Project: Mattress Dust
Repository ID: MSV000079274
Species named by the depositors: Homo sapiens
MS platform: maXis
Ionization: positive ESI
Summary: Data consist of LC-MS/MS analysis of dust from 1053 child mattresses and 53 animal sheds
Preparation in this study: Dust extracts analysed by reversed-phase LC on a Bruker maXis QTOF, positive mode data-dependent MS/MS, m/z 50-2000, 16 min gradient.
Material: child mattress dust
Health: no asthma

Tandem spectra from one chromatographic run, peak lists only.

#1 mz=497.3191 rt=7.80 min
- s [>50%]: 497.319
- m [15-50%]: 184.075
- w [<15%]: 494.809

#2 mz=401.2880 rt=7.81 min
- s [>50%]: 401.288
- m [15-50%]: 296.295
- w [<15%]: 123.114 / 239.240 / 297.297 / 298.300

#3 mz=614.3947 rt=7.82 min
- s [>50%]: 614.392
- w [<15%]: 101.093 / 133.086 / 145.121 / 147.100 / 159.138 / 177.112 / 179.115 / 186.125 / 189.148 / 191.127 / 203.166 / 208.133 / 213.112 / 230.148 / 385.251 / 549.352 / 595.349 / 611.879 / 612.130 / 612.378 / 612.701

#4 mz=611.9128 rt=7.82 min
- s [>50%]: 101.057 / 133.085 / 145.122 / 147.100 / 159.137 / 177.111 / 186.123 / 609.389
- m [15-50%]: 109.074 / 129.089 / 179.116 / 187.090 / 189.150 / 191.129 / 199.091 / 203.164 / 315.184 / 359.204 / 373.210 / 403.233 / 447.253 / 491.288

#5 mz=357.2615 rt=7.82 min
- s [>50%]: 357.263
- w [<15%]: 220.087 / 237.117 / 296.295 / 297.298

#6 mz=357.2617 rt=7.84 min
- s [>50%]: 357.262
- m [15-50%]: 296.295
- w [<15%]: 220.087 / 221.092 / 297.299 / 355.170

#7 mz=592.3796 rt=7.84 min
- s [>50%]: 592.378
- w [<15%]: 101.057 / 133.085 / 145.122 / 147.100 / 159.138 / 160.110 / 177.112 / 179.115 / 186.124 / 189.149 / 191.127 / 199.097 / 201.133 / 203.163 / 373.215 / 389.208 / 417.243 / 449.238 / 489.307 / 563.341 / 590.359

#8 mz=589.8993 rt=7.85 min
- s [>50%]: 133.086 / 145.121 / 177.112 / 186.124 / 403.232 / 588.031 / 588.368
- m [15-50%]: 101.095 / 103.074 / 116.083 / 134.090 / 147.100 / 148.105 / 172.107 / 189.147 / 191.128 / 215.145 / 327.221 / 373.203 / 417.245 / 447.268 / 587.363

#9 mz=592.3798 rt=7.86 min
- s [>50%]: 592.381
- w [<15%]: 101.059 / 133.085 / 145.120 / 147.101 / 148.100 / 159.137 / 177.113 / 189.148 / 191.130 / 203.164 / 208.137 / 213.108 / 359.203 / 417.236 / 419.259 / 433.261 / 447.252 / 461.275 / 589.367 / 589.873 / 590.364

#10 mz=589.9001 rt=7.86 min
- s [>50%]: 133.085 / 588.033 / 588.366
- m [15-50%]: 145.121 / 159.139 / 177.112 / 191.125 / 199.093 / 201.127 / 205.141 / 315.178 / 403.229 / 417.244 / 491.289 / 551.325
- w [<15%]: 101.095 / 103.073 / 161.115 / 164.110 / 301.168 / 389.205 / 475.297

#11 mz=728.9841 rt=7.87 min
- s [>50%]: 133.087 / 159.134 / 208.138
- m [15-50%]: 129.091 / 145.123 / 147.102 / 164.106 / 177.111 / 186.126 / 189.147 / 191.126 / 192.131 / 194.119 / 203.161 / 205.108 / 205.142 / 213.107 / 230.149 / 301.173 / 345.186 / 433.238 / 727.457

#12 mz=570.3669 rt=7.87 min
- s [>50%]: 570.365
- m [15-50%]: 133.085
- w [<15%]: 103.074 / 145.120 / 147.101 / 159.135 / 173.096 / 177.113 / 179.116 / 191.128 / 193.133 / 199.094 / 213.110 / 230.148 / 389.207 / 567.857 / 568.677 / 568.865

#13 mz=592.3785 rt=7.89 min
- s [>50%]: 592.379
- w [<15%]: 101.058 / 103.073 / 133.084 / 145.121 / 147.099 / 159.139 / 177.113 / 186.119 / 189.150 / 191.127 / 193.131 / 199.093 / 223.134 / 385.257 / 403.229 / 417.246 / 461.282 / 535.311 / 589.369 / 590.351

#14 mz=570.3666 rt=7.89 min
- s [>50%]: 570.366
- w [<15%]: 101.092 / 103.075 / 133.086 / 145.119 / 147.102 / 159.138 / 172.113 / 177.109 / 178.119 / 186.124 / 199.094 / 203.165 / 224.123 / 257.136 / 329.198 / 389.218 / 455.272 / 461.267 / 491.270 / 567.352

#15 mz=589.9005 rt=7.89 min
- s [>50%]: 588.030 / 588.369
- m [15-50%]: 103.076 / 133.085 / 147.101 / 159.136 / 177.113 / 203.164
- w [<15%]: 117.088 / 129.091 / 131.086 / 145.123 / 172.108 / 189.150 / 191.127 / 199.094 / 213.109 / 235.151 / 359.206 / 373.218 / 403.233 / 447.259

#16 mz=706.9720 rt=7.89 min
- s [>50%]: 133.085 / 145.122 / 159.138 / 177.112 / 186.125 / 208.132 / 704.769 / 705.101 / 705.442
- m [15-50%]: 103.074 / 147.102 / 179.116 / 189.147 / 191.127 / 199.093 / 201.131 / 203.163 / 205.145 / 281.181 / 449.270 / 463.273 / 706.965

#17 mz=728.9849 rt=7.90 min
- s [>50%]: 133.085 / 145.122 / 159.137 / 177.113 / 189.147 / 191.127
- m [15-50%]: 101.094 / 129.091 / 146.092 / 147.103 / 157.100 / 158.093 / 164.112 / 179.115 / 186.124 / 187.097 / 217.174 / 231.137 / 235.157 / 359.207 / 421.229 / 681.414

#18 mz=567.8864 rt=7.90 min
- s [>50%]: 133.085 / 145.122 / 147.102 / 159.139 / 172.104 / 177.113 / 189.148
- m [15-50%]: 101.058 / 157.102 / 161.119 / 164.106 / 179.117 / 186.130 / 226.104 / 230.150 / 327.220 / 359.200 / 445.250 / 447.249 / 518.323 / 533.331 / 535.345

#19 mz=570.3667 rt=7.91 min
- s [>50%]: 570.366
- w [<15%]: 129.094 / 131.072 / 133.086 / 145.119 / 146.042 / 147.099 / 159.139 / 173.096 / 177.111 / 186.121 / 189.152 / 191.127 / 199.091 / 203.163 / 213.112 / 283.191 / 327.206 / 373.215 / 567.341 / 567.850 / 568.362

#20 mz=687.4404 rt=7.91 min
- s [>50%]: 687.439
- w [<15%]: 103.074 / 133.084 / 145.123 / 147.100 / 158.094 / 159.141 / 164.112 / 173.092 / 177.111 / 180.105 / 186.123 / 189.144 / 191.126 / 203.162 / 215.146 / 230.144 / 403.231 / 505.300 / 684.425 / 684.923 / 685.442

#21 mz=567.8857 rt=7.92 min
- s [>50%]: 103.072 / 133.085 / 145.122 / 159.137 / 177.113 / 191.130
- m [15-50%]: 131.106 / 147.103 / 164.108 / 179.114 / 186.122 / 199.098 / 213.111 / 305.130 / 345.191 / 359.206 / 417.253 / 462.278 / 463.284 / 491.308 / 505.305 / 517.322

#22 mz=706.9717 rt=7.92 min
- s [>50%]: 133.085 / 145.122 / 159.137 / 177.113 / 705.117
- m [15-50%]: 101.060 / 103.075 / 129.090 / 147.101 / 164.110 / 178.116 / 186.123 / 189.149 / 191.128 / 203.162 / 208.135 / 215.139 / 247.187 / 359.201 / 403.227 / 704.770 / 705.449

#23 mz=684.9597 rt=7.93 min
- s [>50%]: 133.084 / 145.120 / 177.112
- m [15-50%]: 101.061 / 129.091 / 147.100 / 150.095 / 159.138 / 164.109 / 173.103 / 179.115 / 186.123 / 191.128 / 193.129 / 213.112 / 235.156 / 252.161 / 327.212 / 389.211 / 417.242 / 429.285 / 681.425

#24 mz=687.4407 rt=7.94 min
- s [>50%]: 687.439
- w [<15%]: 101.059 / 103.076 / 133.085 / 145.121 / 147.101 / 153.102 / 159.138 / 177.112 / 179.116 / 186.121 / 187.114 / 191.126 / 203.166 / 205.145 / 208.140 / 213.106 / 215.142 / 403.226 / 445.276 / 547.362 / 577.347

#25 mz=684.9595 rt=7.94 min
- s [>50%]: 133.085 / 159.135 / 177.112
- m [15-50%]: 145.122 / 147.102 / 153.102 / 161.114 / 179.118 / 180.104 / 186.126 / 191.131 / 193.129 / 199.093 / 203.165 / 205.141 / 315.178 / 359.211 / 403.235 / 551.342 / 563.341 / 615.377 / 681.422

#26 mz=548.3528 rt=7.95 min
- s [>50%]: 548.352
- w [<15%]: 103.072 / 133.085 / 143.104 / 145.122 / 147.103 / 158.092 / 159.137 / 177.112 / 179.116 / 186.123 / 189.147 / 191.127 / 203.162 / 343.222 / 373.221 / 403.236 / 417.243 / 418.244 / 431.257 / 545.345 / 546.346

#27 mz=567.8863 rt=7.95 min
- s [>50%]: 133.086 / 145.123 / 159.135 / 177.111
- m [15-50%]: 101.057 / 115.109 / 131.070 / 147.102 / 164.108 / 189.147 / 191.128 / 193.134 / 199.093 / 201.127 / 203.162 / 213.110 / 257.136 / 359.209 / 387.225 / 403.240 / 417.245 / 447.260

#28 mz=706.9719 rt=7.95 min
- s [>50%]: 133.086 / 145.121
- m [15-50%]: 89.057 / 109.072 / 115.110 / 159.138 / 173.121 / 177.113 / 179.118 / 186.125 / 189.150 / 191.127 / 193.131 / 201.129 / 203.166 / 208.136 / 213.110 / 223.131 / 461.274 / 593.387 / 705.114 / 705.442

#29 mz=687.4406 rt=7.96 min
- s [>50%]: 687.440
- w [<15%]: 117.089 / 129.089 / 133.086 / 145.122 / 147.101 / 155.096 / 159.137 / 161.118 / 173.117 / 175.134 / 177.113 / 178.111 / 186.124 / 189.148 / 191.128 / 199.099 / 315.180 / 359.203 / 461.267 / 684.436 / 685.426

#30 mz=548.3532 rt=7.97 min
- s [>50%]: 548.354
- w [<15%]: 103.073 / 133.084 / 145.122 / 147.100 / 158.092 / 159.139 / 177.112 / 186.118 / 189.149 / 191.125 / 193.126 / 199.090 / 203.167 / 213.109 / 227.130 / 350.185 / 359.205 / 403.232 / 417.248 / 445.284
